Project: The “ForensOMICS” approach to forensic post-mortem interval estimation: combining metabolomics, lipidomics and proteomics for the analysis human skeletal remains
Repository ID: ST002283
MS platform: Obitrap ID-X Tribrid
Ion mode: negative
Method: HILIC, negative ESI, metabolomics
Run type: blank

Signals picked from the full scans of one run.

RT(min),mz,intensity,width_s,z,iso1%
0.05,183.898,1.2e4,5,-,-
0.05,161.885,1.1e4,3,-,-
0.06,348.869,4.6e4,6,-,-
0.06,437.802,2.2e4,2,-,-
0.06,248.802,2.0e4,6,-,-
0.06,339.904,2.0e4,5,-,-
0.06,435.804,1.7e4,6,-,-
0.06,234.761,1.2e4,4,-,-
0.06,446.768,1.0e4,3,-,-
0.06,187.861,1.0e4,2,-,-
0.06,230.766,1.0e4,5,-,-
0.06,235.841,8.9e3,5,-,-
0.06,439.800,8.9e3,4,-,-
0.06,185.896,8.8e3,2,-,-
0.06,355.838,8.1e3,2,-,-
0.06,232.764,1.6e4,4,-,-
0.06,267.774,1.2e4,15,-,-
0.07,411.881,1.7e4,11,-,-
0.07,159.887,1.6e4,5,-,-
0.07,178.815,1.1e4,6,-,-
0.07,269.746,7.9e3,3,-,-
0.07,216.830,5.5e4,6,-,-
0.07,182.921,2.2e4,6,-,-
0.07,301.767,1.4e4,4,-,-
0.07,203.869,1.1e4,4,-,-
0.07,205.867,1.1e4,6,-,-
0.08,275.906,1.9e4,6,-,-
0.08,222.864,1.9e4,5,-,-
0.08,138.860,1.8e4,6,-,-
0.08,112.990,1.5e4,4,-,-
0.08,305.763,1.3e4,5,-,-
0.08,401.664,9.3e3,3,-,-
0.08,332.789,9.0e3,4,-,-
0.08,269.856,8.6e3,4,-,-
0.08,330.791,7.9e3,3,-,-
0.08,224.909,7.7e3,3,-,-
0.08,189.837,5.6e4,4,-,-
0.08,231.829,3.5e4,4,-,-
0.08,324.758,2.5e4,4,-,-
0.08,343.893,1.9e4,11,-,-
0.08,224.862,1.9e4,4,-,-
0.08,235.825,1.8e4,4,-,-
0.09,178.874,2.8e4,5,-,-
0.09,180.872,2.3e4,4,-,-
0.09,320.762,2.2e4,3,-,-
0.09,197.868,1.0e4,4,-,-
0.09,276.772,1.0e4,3,-,-
0.09,243.856,1.0e4,4,-,-
0.09,199.866,9.5e3,4,-,-
0.09,310.733,6.4e4,4,-,-
0.09,187.839,5.8e4,4,-,-
0.09,322.760,3.8e4,3,-,-
0.09,207.919,3.0e4,14,-,-
0.09,303.765,2.0e4,4,-,-
0.09,191.835,2.0e4,5,-,-
0.09,278.770,1.3e4,3,-,-
0.09,280.768,1.1e4,3,-,-
0.09,318.724,1.1e4,4,-,-
0.09,133.931,9.8e3,6,-,-
0.09,229.791,9.4e3,5,-,-
0.09,224.802,8.9e3,4,-,-
0.10,180.924,3.2e4,7,-,-
0.10,127.897,2.6e4,11,-,-
0.10,386.841,2.3e4,7,-,-
0.10,241.858,1.1e4,3,-,-
0.10,218.828,9.6e3,5,-,-
0.10,403.661,9.3e3,3,-,-
0.10,233.827,4.2e4,5,-,-
0.10,102.949,1.4e4,11,-,-
0.10,388.841,1.2e4,13,-,-
0.10,472.835,1.1e4,9,-,-
0.10,271.854,9.3e3,6,-,-
0.10,159.869,8.3e3,11,-,-
0.10,165.900,7.2e3,7,-,-
0.11,244.807,4.0e4,5,-,-
0.11,180.840,2.2e4,14,-,-
0.11,144.943,7.8e3,11,-,-
0.11,205.927,7.2e3,3,-,-
0.11,246.805,5.4e4,4,-,-
0.11,204.944,4.0e4,14,-,-
0.11,157.872,2.7e4,17,-,-
0.11,210.884,1.5e4,6,-,-
0.11,267.748,1.0e4,4,-,-
0.11,356.900,9.8e3,6,-,-
0.11,299.817,7.7e3,5,-,-
0.12,272.931,1.2e4,11,-,-
0.12,400.922,8.1e3,14,-,-
0.12,124.040,4.5e4,5,1,8
0.12,462.879,2.7e4,15,-,-
0.12,408.823,1.7e4,6,-,-
0.12,175.929,1.4e4,8,-,-
0.12,408.906,1.4e4,19,-,-
0.12,474.835,1.1e4,8,-,-
0.12,476.894,1.0e4,7,-,-
0.12,336.859,9.1e3,6,-,-
0.12,479.869,9.0e3,17,-,-
0.12,408.858,7.3e3,11,-,-
0.13,240.911,3.6e4,14,-,-
0.13,340.919,1.2e4,15,-,-
0.13,530.866,1.2e4,6,-,-
0.13,248.887,1.0e4,10,-,-
0.13,316.874,1.7e4,14,-,-
0.13,264.947,1.3e4,13,-,-
0.13,160.954,1.1e4,9,-,-
0.14,269.773,1.2e4,2,-,-
0.14,350.867,9.8e3,8,-,-
0.14,180.900,1.6e4,18,-,-
0.14,376.886,9.1e3,6,-,-
0.15,188.933,2.0e4,14,-,-
0.15,389.840,1.0e4,7,-,-
0.15,191.932,1.1e4,7,-,-
0.15,475.832,7.9e3,11,-,-
0.16,384.862,1.4e4,14,-,-
0.16,173.409,1.1e4,8,-,-
0.17,112.990,1.1e4,6,-,-
0.18,250.981,1.6e4,60,-,-
0.20,328.071,1.2e4,10,-,-
0.21,118.993,3.3e4,3,-,-
0.21,124.040,4.6e4,5,-,-
0.21,410.864,1.2e4,10,-,-
0.22,445.260,7.4e3,3,-,-
0.23,279.163,1.7e4,2,-,-
0.24,155.874,4.5e4,14,-,-
0.24,199.043,3.6e4,1,-,-
0.24,371.045,2.2e4,6,-,-
0.24,178.840,1.4e4,15,-,-
0.25,163.024,7.9e3,4,-,-
0.25,121.030,2.5e4,2,-,-
0.27,118.993,3.4e4,4,-,-
0.27,146.973,7.4e3,9,-,-
0.29,124.040,4.6e4,3,-,-
0.32,123.902,6.2e4,3,-,-
0.32,118.993,3.2e4,2,-,-
0.32,173.408,1.1e4,4,-,-
0.34,124.040,4.6e4,2,-,-
0.36,267.108,7.4e3,39,-,-
0.36,178.840,7.3e3,4,-,-
0.37,123.902,6.4e4,2,-,-
0.38,124.040,4.3e4,3,-,-
0.40,123.902,6.2e4,2,-,-
0.40,155.874,4.0e4,6,-,-
0.40,199.043,2.3e4,1,-,-
0.40,279.163,1.6e4,1,-,-
0.41,385.173,7.4e3,11,-,-
0.41,124.040,5.1e4,5,1,7
0.44,173.409,1.1e4,8,-,-
0.45,116.929,1.7e4,10,-,-
0.48,546.835,7.9e3,6,-,-
0.51,146.969,9.7e3,2,-,-
0.52,199.043,1.9e4,3,-,-
0.53,476.121,1.1e4,9,-,-
0.54,279.000,8.6e3,5,-,-
0.55,112.989,1.5e4,2,-,-
0.56,124.040,5.2e4,4,1,8
0.59,112.990,1.3e4,6,-,-
0.59,116.929,2.4e4,19,-,-
0.61,123.902,4.7e4,1,-,-
0.62,199.043,2.3e4,2,-,-
0.62,348.869,1.6e4,6,-,-
0.62,178.840,8.3e3,5,-,-
0.62,121.030,2.9e4,31,-,-
0.62,160.912,1.1e4,34,-,-
0.63,398.887,1.5e4,51,-,-
0.65,173.407,1.1e4,8,-,-
0.65,217.989,1.0e4,13,-,-
0.67,146.973,7.6e3,7,-,-
0.69,124.040,4.9e4,13,-,-
0.69,478.894,8.3e3,33,-,-
0.72,243.000,1.2e4,74,-,-
0.74,328.959,7.5e3,13,-,-
0.75,115.921,1.7e4,72,-,-
0.75,112.981,8.6e3,3,-,-
0.75,173.408,1.1e4,7,-,-
0.77,300.912,1.0e4,7,-,-
0.79,246.805,8.7e3,11,-,-
0.82,249.977,9.3e3,13,-,-
0.84,124.040,4.2e4,3,-,-
0.85,236.953,1.5e4,53,-,-
0.85,213.015,8.4e3,16,-,-
0.86,118.993,3.6e4,13,-,-
0.87,346.872,2.0e4,2,-,-
0.87,259.813,7.6e3,12,-,-
0.87,266.151,7.3e3,13,-,-
0.89,121.030,2.8e4,15,-,-
0.89,466.874,7.3e3,26,-,-
0.90,124.040,4.8e4,4,1,9
0.92,146.973,7.5e3,2,-,-
0.93,155.874,3.9e4,69,-,-
0.93,270.778,9.3e3,3,-,-
0.93,279.000,7.5e3,17,-,-
0.94,167.878,3.4e4,88,-,-
0.94,169.877,3.0e4,85,-,-
0.94,279.164,1.4e4,4,-,-
0.94,124.040,4.4e4,2,-,-
0.94,199.043,2.5e4,3,-,-
0.94,445.260,7.5e3,33,-,-
0.95,526.857,7.4e3,22,-,-
0.96,255.922,7.2e3,6,-,-
0.97,118.993,3.9e4,8,-,-
0.97,247.960,1.0e4,13,-,-
0.99,144.924,1.5e4,33,-,-
1.00,350.928,1.1e4,8,-,-
1.01,124.040,4.7e4,7,-,-
1.04,208.935,2.1e4,89,-,-
1.04,105.989,1.3e4,14,-,-
1.04,405.083,1.1e4,49,-,-
1.04,114.936,7.2e3,15,-,-
1.04,532.866,1.1e4,49,-,-
1.05,173.409,1.1e4,10,-,-
1.07,317.951,7.9e3,34,-,-
1.09,163.024,7.2e3,15,-,-
1.10,252.979,8.2e3,4,-,-
1.10,246.805,7.5e3,4,-,-
1.11,118.993,3.7e4,3,-,-
1.11,159.869,7.7e3,3,-,-
1.12,121.030,2.8e4,12,-,-
1.12,196.994,1.5e4,93,-,-
1.14,308.916,8.2e3,37,-,-
1.15,349.912,8.5e3,3,-,-
1.15,199.043,2.4e4,1,-,-
1.15,374.906,1.3e4,63,-,-
1.16,515.328,7.4e3,8,-,-
1.17,124.040,4.9e4,11,-,-
1.20,466.874,7.2e3,33,-,-
1.20,173.409,1.1e4,5,-,-
1.21,533.865,9.1e3,73,-,-
1.21,286.912,9.0e3,19,-,-
1.22,279.163,1.5e4,1,-,-
1.22,254.078,8.8e3,8,-,-
1.23,319.873,7.2e3,5,-,-
1.24,178.840,8.3e3,2,-,-
1.24,482.866,7.6e3,8,-,-
1.24,123.902,5.0e4,30,-,-
1.25,196.025,1.1e4,6,-,-
1.25,246.805,7.3e3,7,-,-
1.25,171.874,1.3e4,67,-,-
1.26,158.912,1.2e4,78,-,-
1.27,146.973,7.4e3,13,-,-
1.28,124.040,4.7e4,4,-,-
1.28,376.920,1.4e4,13,-,-
1.28,173.409,1.0e4,3,-,-
1.29,256.961,1.0e4,25,-,-
1.30,118.993,3.8e4,10,-,-
1.32,123.902,4.5e4,5,-,-
1.32,358.126,7.4e3,46,-,-
1.32,113.989,2.7e4,52,-,-
1.32,173.406,1.1e4,18,-,-
1.33,353.200,7.2e3,4,-,-
1.35,124.040,4.9e4,8,-,-
1.35,436.887,1.4e4,89,-,-
1.36,452.923,2.7e4,86,-,-
1.37,210.932,9.5e3,76,-,-
1.37,323.909,1.1e4,31,-,-
1.38,267.774,8.2e3,4,-,-
1.38,123.902,5.5e4,15,-,-
1.38,348.869,1.4e4,5,-,-
1.38,227.794,1.2e4,3,-,-
1.39,478.894,8.5e3,17,-,-
1.40,173.409,9.0e3,5,-,-
1.40,429.163,7.8e3,4,-,-
1.40,401.925,2.4e4,41,-,-
1.42,442.894,9.0e3,10,-,-
1.42,137.036,1.2e4,43,-,-
1.44,173.406,9.9e3,4,-,-
1.47,390.881,7.7e3,14,-,-
1.47,310.902,7.8e3,19,-,-
1.48,279.164,1.4e4,2,-,-
1.49,468.897,9.3e3,11,-,-
1.49,803.071,9.2e3,4,1,65
1.49,254.078,8.6e3,5,-,-
1.49,326.187,7.5e3,7,-,-
1.49,119.947,2.3e4,10,-,-
1.50,664.066,2.3e4,3,1,35
1.50,346.872,2.2e4,6,-,-
1.50,414.964,8.2e3,5,-,-
1.51,469.913,1.2e4,31,-,-
1.51,348.973,4.7e4,4,1,13
1.51,178.840,8.1e3,7,-,-
1.51,515.328,7.3e3,6,-,-
1.52,336.973,4.1e4,4,-,-
1.52,314.971,3.2e4,4,-,-
1.52,572.432,9.4e3,5,-,-
1.52,354.966,4.1e4,3,-,-
1.52,346.977,1.9e4,4,-,-
1.52,382.978,1.7e4,4,-,-
1.52,330.982,1.2e4,4,-,-
1.52,186.114,7.5e3,50,-,-
1.53,376.968,1.8e4,3,-,-
1.53,226.978,7.5e3,3,-,-
1.53,278.930,7.9e3,37,-,-
1.54,286.976,1.4e4,3,-,-
1.54,321.145,1.2e4,4,-,-
1.55,236.979,1.0e4,5,-,-
1.56,961.605,3.2e4,4,-,-
1.56,978.595,2.8e4,3,1,44
1.56,264.974,1.2e4,3,-,-
1.56,915.598,1.1e4,4,-,-
1.56,400.986,9.4e3,4,-,-
1.56,948.184,8.1e3,4,-,-
1.56,970.208,1.3e4,2,1,63
1.56,877.216,9.2e3,4,-,-
1.57,821.188,4.0e4,3,-,-
1.57,283.110,1.2e4,3,-,-
1.57,968.225,7.9e3,4,1,72
1.57,674.150,2.8e4,2,-,-
1.57,894.206,2.0e4,3,1,90
1.57,378.983,1.1e4,5,-,-
1.57,666.022,7.4e3,3,-,-
1.58,822.169,6.1e4,3,-,-
1.58,820.188,5.4e4,3,-,-
1.58,803.197,3.8e4,4,1,68
1.58,896.189,3.2e4,3,1,79
1.58,873.163,2.0e4,4,-,-
1.58,972.185,1.8e4,4,1,96
1.58,441.203,1.6e4,3,-,-
1.58,719.150,1.3e4,4,1,60
1.58,975.173,1.2e4,3,1,65
1.58,797.166,1.1e4,3,1,51
1.58,404.980,1.1e4,3,-,-
1.58,298.943,1.1e4,4,-,-
1.58,878.217,9.9e3,4,-,-
1.58,112.990,9.0e3,7,-,-
1.58,416.980,7.7e3,2,-,-
1.58,430.959,6.0e4,3,-,-
1.58,823.169,5.3e4,4,-,-
1.58,962.608,1.7e4,4,1,37
1.58,557.265,9.7e3,3,-,-
1.58,600.130,8.7e3,2,-,-
1.58,723.146,7.2e3,3,-,-
1.59,458.972,4.5e4,6,-,-
1.59,874.164,1.8e4,3,-,-
1.59,645.131,1.4e4,4,1,61
1.59,835.169,9.7e3,2,1,70
1.59,522.323,8.6e3,3,-,-
1.59,947.183,8.1e3,4,-,-
1.59,353.200,8.0e3,13,-,-
1.59,246.805,7.2e3,4,-,-
1.59,799.145,2.6e4,3,1,70
1.59,655.422,7.3e3,5,-,-
1.60,440.961,6.0e4,3,-,-
1.60,898.168,3.8e4,4,1,73
1.60,949.163,1.8e4,4,-,-
1.60,827.143,1.4e4,4,1,57
1.60,974.177,1.3e4,4,-,-
1.60,761.150,1.2e4,4,1,74
1.60,567.088,9.8e3,3,-,-
1.60,764.143,9.8e3,3,-,-
1.60,398.973,9.3e3,3,-,-
1.60,450.985,8.9e3,3,-,-
1.60,665.009,3.7e4,3,1,35
1.60,715.006,2.0e4,3,-,-
1.60,950.163,1.9e4,3,1,79
1.60,726.127,1.9e4,4,-,-
1.60,731.997,1.6e4,4,-,-
1.60,662.951,1.6e4,3,-,-
1.60,701.427,1.3e4,3,-,-
1.60,390.965,1.3e4,7,-,-
1.60,504.875,1.1e4,8,-,-
1.60,721.129,1.1e4,2,-,-
1.60,878.139,9.5e3,3,-,-
1.60,902.146,8.8e3,2,-,-
1.61,250.145,5.8e4,5,1,20
1.61,598.131,5.0e4,3,1,47
1.61,698.475,2.9e4,3,1,44
1.61,875.144,2.8e4,3,1,80
1.61,747.991,1.9e4,3,-,-
1.61,374.986,1.3e4,3,-,-
1.61,718.418,1.3e4,4,-,-
1.61,571.112,1.1e4,3,-,-
1.61,798.989,9.8e3,2,-,-
1.61,660.076,9.3e3,3,-,-
1.61,370.975,7.8e3,4,-,-
1.61,426.968,7.4e3,3,-,-
1.61,507.122,6.0e4,4,1,41
1.61,616.987,2.7e4,4,-,-
1.61,524.112,1.5e4,3,-,-
1.61,649.014,1.4e4,3,-,-
1.61,340.968,8.9e3,3,-,-
1.61,611.133,7.8e3,2,-,-
1.61,697.010,7.4e3,2,-,-
1.62,697.994,6.0e4,3,1,22
1.62,681.004,5.1e4,3,1,54
1.62,824.148,5.0e4,4,1,77
1.62,725.126,3.5e4,3,-,-
1.62,801.125,3.2e4,3,1,68
1.62,241.057,3.1e4,4,-,-
1.62,651.107,2.8e4,3,1,57
1.62,612.954,2.7e4,3,-,-
1.62,658.997,2.5e4,3,-,-
1.62,748.992,2.4e4,3,-,-
1.62,731.000,1.7e4,3,-,-
1.62,687.131,1.5e4,3,1,50
1.62,537.115,1.3e4,4,-,-
1.62,647.109,1.2e4,3,1,44
1.62,642.007,1.2e4,3,-,-
1.62,573.090,1.1e4,3,-,-
1.62,227.990,1.0e4,3,-,-
1.62,497.093,8.3e3,2,-,-
1.62,666.984,8.1e3,3,-,-
1.62,732.998,7.8e3,3,-,-
